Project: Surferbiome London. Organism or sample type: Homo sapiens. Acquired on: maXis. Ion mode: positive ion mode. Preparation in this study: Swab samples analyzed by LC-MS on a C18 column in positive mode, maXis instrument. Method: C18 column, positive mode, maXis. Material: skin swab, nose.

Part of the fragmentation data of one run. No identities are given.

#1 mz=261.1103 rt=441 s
strong (>30%): 261.1113
medium (5-30%): 123.0406 127.1088 162.1022 165.0845 167.1032 207.1373 215.1758 219.2038 225.1534 227.1678 243.2310 244.2373 245.1359
weak (<5%): 109.1069 123.0825 124.1234 125.0576 146.1889 176.1151 205.1965 209.1506

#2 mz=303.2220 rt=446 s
strong (>30%): 89.0218 145.0841 201.1433
medium (5-30%): 90.0217 95.0834 97.0963 136.1203 149.1260 191.0990 205.1626 207.1376 209.1213 229.1412 242.1143 250.1475 257.2172 265.2491 267.1590 270.2222 273.1744 285.2744 289.2804

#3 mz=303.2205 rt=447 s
strong (>30%): 89.0215 145.0866
medium (5-30%): 93.0303 95.0854 99.1184 102.1153 113.0604 127.0777 146.0910 161.0059 175.1407 193.0993 195.1433 201.1420 202.1500 209.0331 221.1096 231.1376 265.2978 269.1777 284.2716 301.1416

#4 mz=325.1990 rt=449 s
strong (>30%): 325.1997
medium (5-30%): 95.0873 97.0998 99.0788 109.0983 111.1158 116.1053 121.1037 124.1215 125.1023 135.1157 136.9984 139.0466 148.0916 149.1312 193.1573 220.9796 223.1093 267.2277 283.9533 291.2787 323.2560

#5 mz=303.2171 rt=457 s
strong (>30%): 89.0217 145.0846 146.0905
medium (5-30%): 148.1278 157.0950 163.1340 187.1080 201.1490 209.1163 225.1476 227.0666 232.1752 246.0552 247.1508 248.1644 250.1569 257.2043 267.1690 284.1842 286.2488 301.1448 301.2414

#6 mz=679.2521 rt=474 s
strong (>30%): 337.1030 365.1363 366.1371
medium (5-30%): 337.1548 338.1111 367.1344 677.4294 677.4781
weak (<5%): 121.0643 157.0852 157.1062 165.0925 167.0650 227.1237 327.1444 333.1944 366.0687 367.1687 372.2502 474.7360 486.2829 497.3787

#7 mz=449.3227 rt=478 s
strong (>30%): 449.3243
medium (5-30%): 107.0816 135.1162 136.0739 147.1134 149.1274 157.1124 163.0934 177.1059 177.1641 219.1363 224.0929 245.1548 266.1886 337.2996 353.3112 385.3456 413.3508 413.4007 429.3355 431.3629 447.3026

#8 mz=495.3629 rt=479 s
strong (>30%): 95.0873 115.0687 117.0948 119.0843 127.1090 143.0979 149.1276 155.1082 167.0711 179.1062 193.1186 265.1681 279.2065 331.8603 335.1674 381.2749 413.3201 441.3744 443.3561 477.3156 477.4013 493.3463

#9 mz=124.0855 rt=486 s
strong (>30%): 124.0857
medium (5-30%): 75.2494 99.5186 120.8282

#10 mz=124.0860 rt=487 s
strong (>30%): 124.0856
medium (5-30%): 108.0569
weak (<5%): 83.0498

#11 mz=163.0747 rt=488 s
strong (>30%): 105.0322 120.0799 121.0622 123.0673 136.0833 163.0765

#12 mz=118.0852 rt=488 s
strong (>30%): 111.0006 118.0860
medium (5-30%): 105.8940

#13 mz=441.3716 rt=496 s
strong (>30%): 441.3743
medium (5-30%): 91.0526 95.0832 109.0592 109.1008 109.1257 127.1054 133.0853 175.1116 180.9893 181.1444 233.1637 236.1692 245.2257 257.1821 261.1341 269.2251 283.2468 345.2726 379.3731 422.3472 428.0213

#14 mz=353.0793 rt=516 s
strong (>30%): 94.0685 101.0614 123.0761 139.9175 151.1029 157.1549 169.1086 173.1470 175.1301 181.0321 201.1253 203.1233 247.2353 267.1659 273.1415 320.2278 334.2982 343.2767 348.8271 349.2728 351.2094 351.2668

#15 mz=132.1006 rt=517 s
strong (>30%): 86.0950 132.1003
medium (5-30%): 93.0839 101.0174 111.0172 115.9625 116.9313 118.9638

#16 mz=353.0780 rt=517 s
strong (>30%): 97.1002 99.0412 135.1212 151.0961 163.0706 166.1284 199.1511 216.9203 219.2070 225.1536 272.2060 281.9669 302.1737 308.2056 309.1905 335.2220 335.2511 351.1230 351.1708 351.1780 351.2091 353.0733

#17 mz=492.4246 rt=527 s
strong (>30%): 101.0583 251.1480 492.4218
medium (5-30%): 85.1149 96.9650 102.0621 127.0775 133.0831 210.8386 225.2587 262.8585 347.2655 348.3405 449.3443 451.3513 452.3595 469.3577 473.3374 475.4053 490.3555 490.4037 490.4424

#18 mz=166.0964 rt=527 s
strong (>30%): 124.0841 166.0970
medium (5-30%): 94.0433 107.0589 108.0629 120.0776 121.0773 124.0338 125.0665 125.0914 149.0727 152.0803

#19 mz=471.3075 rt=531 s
strong (>30%): 469.3849 471.3126
medium (5-30%): 95.0815 104.0041 125.0666 133.0922 221.2248 229.0840 252.2458 254.2925 259.1208 280.2372 327.2701 351.3116 366.8563 398.8162 409.3048 414.4322 434.4154 437.3620 455.3760 463.7001

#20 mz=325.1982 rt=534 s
strong (>30%): 325.2001
medium (5-30%): 88.1102 96.9241 109.0968 113.1366 124.0839 155.0069 158.9619 159.1199 183.1434 185.0908 233.2278 252.2461 253.2099 257.1952 257.2419 267.1532 270.1409 281.0768 284.2819 285.2726 307.1822

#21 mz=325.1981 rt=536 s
strong (>30%): 325.2015
medium (5-30%): 81.9322 110.0726 139.0348 152.0021 158.9668 175.1275 191.1046 197.0947 230.1353 238.0886 242.9068 245.8090 250.1035 258.1617 272.1536 285.2780 290.1331 293.1784 307.1736 315.8463 323.1442

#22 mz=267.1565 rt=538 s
strong (>30%): 267.1561
medium (5-30%): 121.0643 125.0533 135.0856 135.1180 151.0722 164.1105 171.1388 179.0664 184.1642 190.1385 191.1073 195.1238 207.9567 209.1221 221.1036 230.8475 248.1708 249.1551 251.1578

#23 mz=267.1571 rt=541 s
strong (>30%): 267.1556
medium (5-30%): 99.0491 109.0966 135.0879 151.1186 161.0588 167.1060 168.0762 169.0466 191.0716 191.1073 209.1365 213.1282 225.0851 265.1358 265.3073
weak (<5%): 107.0857 123.1511 260.2355

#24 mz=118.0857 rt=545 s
strong (>30%): 118.0868
medium (5-30%): 102.0573

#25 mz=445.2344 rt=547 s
strong (>30%): 132.0972 389.1800 443.3349 445.2338
medium (5-30%): 101.0615 103.0355 105.0672 123.1140 124.0884 128.1197 149.0610 179.0685 231.0412 233.0761 241.0179 259.0348 277.0469 309.2855 310.2721 315.0961 331.2639 333.1118

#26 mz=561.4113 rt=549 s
strong (>30%): 561.4142
medium (5-30%): 251.1299 275.1299 300.2182 308.2201 337.1055 371.2139 523.4176 552.3646 559.3863 559.4297 559.5197
weak (<5%): 137.1103 169.0856 175.1368 183.1676 232.2907 279.2269 305.8516 307.1810 351.1109 523.7426

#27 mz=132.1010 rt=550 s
strong (>30%): 86.0947 132.1012
medium (5-30%): 87.0961 113.0118 120.0407 121.9649
weak (<5%): 117.9547

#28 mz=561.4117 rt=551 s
strong (>30%): 337.1083 559.5229 561.4114
medium (5-30%): 95.0795 215.1411 228.2034 237.1356 245.1456 251.1220 255.2307 310.3151 333.1689 333.7751 365.1306 408.2318 437.1875 448.3132 539.5264 558.4822 559.3886 559.4544 559.4660

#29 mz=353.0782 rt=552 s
strong (>30%): 334.3019 351.1754 351.2143 353.0782
medium (5-30%): 115.1029 119.9971 139.1473 150.9330 151.1018 218.9229 229.0630 239.1510 257.1535 281.1965 291.2142 308.3768 309.2221 310.2437 313.1741 333.2125 335.2512 335.2971

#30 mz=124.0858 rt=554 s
strong (>30%): 124.0862
weak (<5%): 91.9426 97.8599 107.0571 107.9640 111.1075 118.9673

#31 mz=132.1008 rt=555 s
strong (>30%): 86.0947 132.1012
medium (5-30%): 86.9923 87.0998 91.9616 111.0216 116.1011
weak (<5%): 113.0161

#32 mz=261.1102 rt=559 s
strong (>30%): 261.1109
medium (5-30%): 111.0972 151.9216 167.1065 209.1514 227.1602
weak (<5%): 127.9602 131.8365 134.0161 148.0799 184.1188 193.0556 202.8718 207.0981 210.1703 230.9931 244.1606

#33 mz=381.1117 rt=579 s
strong (>30%): 381.1119
medium (5-30%): 86.1009 107.9722 133.0877 176.0600 177.1074 184.9771 203.1300 223.1182 228.1284 235.1105 249.1520 306.1643 315.1896 315.9736 328.2312 333.2122 335.2914 362.1747 362.2905 365.2477 379.1489

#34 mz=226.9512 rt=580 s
strong (>30%): 90.9745 158.9625 211.0928
medium (5-30%): 92.9650 105.0426 116.9721 121.9934 133.1082 141.0908 149.0584 149.1335 185.0255 193.1544 199.1005 209.1507 210.1610 225.1297 225.2042

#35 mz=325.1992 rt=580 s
strong (>30%): 325.1984
medium (5-30%): 90.9753 101.0613 123.0804 137.1310 152.1245 158.9645 158.9867 167.0802 182.0793 190.0205 211.0437 211.0870 219.0775 225.1953 228.1401 237.2762 283.1630 289.1923 307.1918 323.1868 323.2190

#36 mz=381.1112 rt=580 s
strong (>30%): 104.9753 145.0855 147.0820 151.0965 195.1218 211.1073 235.2474 238.1528 245.1143 249.0921 264.2075 285.2944 291.1190 312.0431 334.1999 341.3714 364.3134 365.2321 377.3585 379.2266 379.2646 379.3278

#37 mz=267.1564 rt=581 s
strong (>30%): 267.1557
medium (5-30%): 82.9464 99.0390 167.1086 185.1173 189.1226 191.1014 200.1169 207.0943 209.1160 210.0829 233.0874 249.1545 250.1470 265.1515
weak (<5%): 185.9458 231.1341 264.1199

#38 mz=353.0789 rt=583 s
strong (>30%): 151.0941 294.1182 351.1717 351.2167 353.0823
medium (5-30%): 101.0593 132.1033 165.0004 173.1521 195.1237 215.0827 216.0955 216.9174 218.0813 230.0417 233.1212 235.1682 334.2036 334.2763 349.8450 351.1252 351.2668

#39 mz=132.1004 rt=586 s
strong (>30%): 132.1023
medium (5-30%): 80.4847 86.0941 86.1136 108.5180 109.5122

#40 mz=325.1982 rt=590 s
strong (>30%): 325.1978
medium (5-30%): 80.9454 90.9736 104.0080 113.0940 149.0629 151.0768 151.1086 158.9588 190.0203 199.0078 203.1230 213.0785 233.1603 255.0471 265.1774 266.1395 266.8536 279.1829 283.1660 309.2041 323.1849

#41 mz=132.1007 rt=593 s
strong (>30%): 86.0937 132.1005
medium (5-30%): 87.1035 103.0515
weak (<5%): 99.0136

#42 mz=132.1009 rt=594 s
strong (>30%): 86.0946 132.1028
medium (5-30%): 111.0194
weak (<5%): 107.9122

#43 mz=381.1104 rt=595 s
strong (>30%): 152.0976 172.1074 179.0849 184.8958 195.1219 205.0543 221.1331 223.1121 226.9497 229.9453 233.1394 242.9347 249.1424 251.1010 256.1216 312.0352 315.1117 335.3420 337.2194 338.1056 379.1654 381.1101

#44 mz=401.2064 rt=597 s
strong (>30%): 399.3071
medium (5-30%): 87.0904 172.0811 200.8657 206.8856 214.0938 236.1506 283.1092 320.1561 321.1493 331.1505 336.8285 337.1824 343.2173 345.0057 360.1910
weak (<5%): 237.1138 285.7879 300.1243

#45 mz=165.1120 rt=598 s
strong (>30%): 124.0873 148.0871 165.1141
medium (5-30%): 84.9572 92.9400 104.9508 114.9555 116.9527 118.9475 120.9679 121.0991 123.0759 125.0707 129.9687 134.9560 137.9654 143.9955 145.9558 147.0939 149.0824 161.9883 162.0065
